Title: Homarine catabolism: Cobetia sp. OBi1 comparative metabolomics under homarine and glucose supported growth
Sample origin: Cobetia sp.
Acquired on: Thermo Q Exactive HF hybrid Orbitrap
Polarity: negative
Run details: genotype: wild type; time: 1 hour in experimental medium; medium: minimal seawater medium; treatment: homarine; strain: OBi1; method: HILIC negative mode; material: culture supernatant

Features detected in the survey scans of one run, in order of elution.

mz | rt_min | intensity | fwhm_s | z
160.909 | 21.20 | 7.2e4 | 27 | -
182.057 | 21.20 | 6.5e4 | 30 | -
124.040 | 21.20 | 6.1e4 | 39 | -
139.014 | 21.20 | 4.9e4 | 10 | -
127.014 | 21.22 | 5.1e4 | 6 | -
149.046 | 21.23 | 3.9e5 | 12 | -
172.062 | 21.23 | 2.6e5 | 11 | -
178.062 | 21.23 | 2.0e5 | 6 | -
205.073 | 21.23 | 1.4e5 | 6 | -
100.039 | 21.23 | 1.4e5 | 26 | -
154.062 | 21.23 | 1.3e5 | 7 | -
180.078 | 21.23 | 1.2e5 | 13 | -
230.105 | 21.23 | 1.1e5 | 13 | -
218.068 | 21.23 | 1.1e5 | 7 | -
162.030 | 21.23 | 9.8e4 | 24 | -
172.051 | 21.23 | 9.7e4 | 25 | -
135.038 | 21.23 | 9.7e4 | 8 | -
94.040 | 21.23 | 9.6e4 | 12 | -
167.057 | 21.23 | 9.3e4 | 11 | -
177.041 | 21.23 | 9.3e4 | 64 | -
169.051 | 21.23 | 9.3e4 | 4 | -
219.089 | 21.23 | 8.9e4 | 20 | -
226.074 | 21.23 | 8.4e4 | 19 | -
190.062 | 21.23 | 8.1e4 | 19 | -
95.060 | 21.23 | 8.1e4 | 21 | -
199.074 | 21.23 | 7.0e4 | 22 | -
180.041 | 21.23 | 7.0e4 | 9 | -
239.105 | 21.23 | 6.8e4 | 29 | -
240.089 | 21.23 | 6.6e4 | 6 | -
121.059 | 21.23 | 6.5e4 | 8 | -
122.071 | 21.23 | 5.8e4 | 37 | -
215.069 | 21.23 | 5.3e4 | 7 | -
168.078 | 21.23 | 5.3e4 | 8 | -
119.024 | 21.25 | 2.6e5 | 6 | -
202.073 | 21.25 | 2.5e5 | 6 | -
166.062 | 21.25 | 2.4e5 | 8 | -
191.057 | 21.25 | 1.8e5 | 11 | -
146.055 | 21.25 | 1.2e5 | 18 | -
176.057 | 21.25 | 9.6e4 | 6 | -
96.045 | 21.25 | 8.1e4 | 11 | -
115.029 | 21.25 | 7.7e4 | 41 | -
207.089 | 21.25 | 7.2e4 | 8 | -
151.070 | 21.25 | 6.1e4 | 9 | -
119.035 | 21.25 | 6.0e4 | 18 | -
93.018 | 21.25 | 5.7e4 | 49 | -
156.041 | 21.25 | 5.7e4 | 13 | -
242.105 | 21.26 | 6.2e4 | 5 | -
212.132 | 21.28 | 5.9e4 | 15 | -
147.056 | 21.28 | 5.7e4 | 4 | -
150.959 | 21.31 | 5.8e4 | 11 | -
109.003 | 21.36 | 5.7e4 | 10 | -
123.030 | 21.37 | 5.5e4 | 24 | -
61.036 | 21.40 | 9.3e4 | 44 | -
280.906 | 21.40 | 6.4e4 | 11 | -
98.035 | 21.42 | 1.6e5 | 5 | -
79.029 | 21.42 | 7.6e4 | 36 | -
176.057 | 21.42 | 6.6e4 | 9 | -
241.085 | 21.42 | 6.3e4 | 9 | -
88.039 | 21.42 | 4.8e4 | 23 | -
148.062 | 21.42 | 4.7e4 | 14 | -
93.008 | 21.43 | 3.4e5 | 13 | -
187.062 | 21.43 | 2.7e5 | 13 | -
94.004 | 21.43 | 2.0e5 | 9 | -
174.067 | 21.43 | 1.5e5 | 8 | -
159.030 | 21.43 | 9.9e4 | 7 | -
199.062 | 21.43 | 9.2e4 | 27 | -
164.065 | 21.43 | 6.4e4 | 9 | -
158.016 | 21.43 | 6.2e4 | 23 | -
121.059 | 21.43 | 5.3e4 | 4 | -
170.047 | 21.43 | 4.9e4 | 6 | -
200.058 | 21.45 | 1.0e5 | 20 | -
258.945 | 21.45 | 8.5e4 | 20 | -
180.041 | 21.45 | 7.9e4 | 6 | -
116.034 | 21.45 | 7.7e4 | 16 | -
255.100 | 21.45 | 7.1e4 | 24 | -
192.078 | 21.45 | 7.1e4 | 8 | -
230.069 | 21.45 | 6.7e4 | 6 | -
156.041 | 21.45 | 6.0e4 | 6 | -
147.056 | 21.45 | 5.9e4 | 8 | -
210.974 | 21.45 | 5.7e4 | 10 | -
93.020 | 21.45 | 5.4e4 | 8 | -
267.101 | 21.45 | 5.2e4 | 8 | -
213.074 | 21.46 | 2.7e5 | 9 | -
129.030 | 21.48 | 1.1e5 | 55 | -
162.078 | 21.48 | 8.1e4 | 30 | -
61.027 | 21.48 | 7.3e4 | 43 | -
240.089 | 21.48 | 6.1e4 | 10 | -
218.068 | 21.48 | 5.8e4 | 8 | -
269.116 | 21.48 | 5.7e4 | 6 | -
174.042 | 21.48 | 5.0e4 | 8 | -
181.073 | 21.48 | 4.8e4 | 8 | -
61.009 | 21.49 | 8.2e4 | 13 | -
212.873 | 21.49 | 6.5e4 | 46 | -
168.077 | 21.51 | 8.0e4 | 10 | -
246.930 | 21.51 | 5.9e4 | 6 | -
61.001 | 21.52 | 2.1e5 | 11 | -
227.615 | 21.52 | 8.3e4 | 10 | -
212.018 | 21.52 | 7.2e4 | 12 | -
238.095 | 21.52 | 5.7e4 | 18 | -
108.045 | 21.52 | 5.4e4 | 9 | -
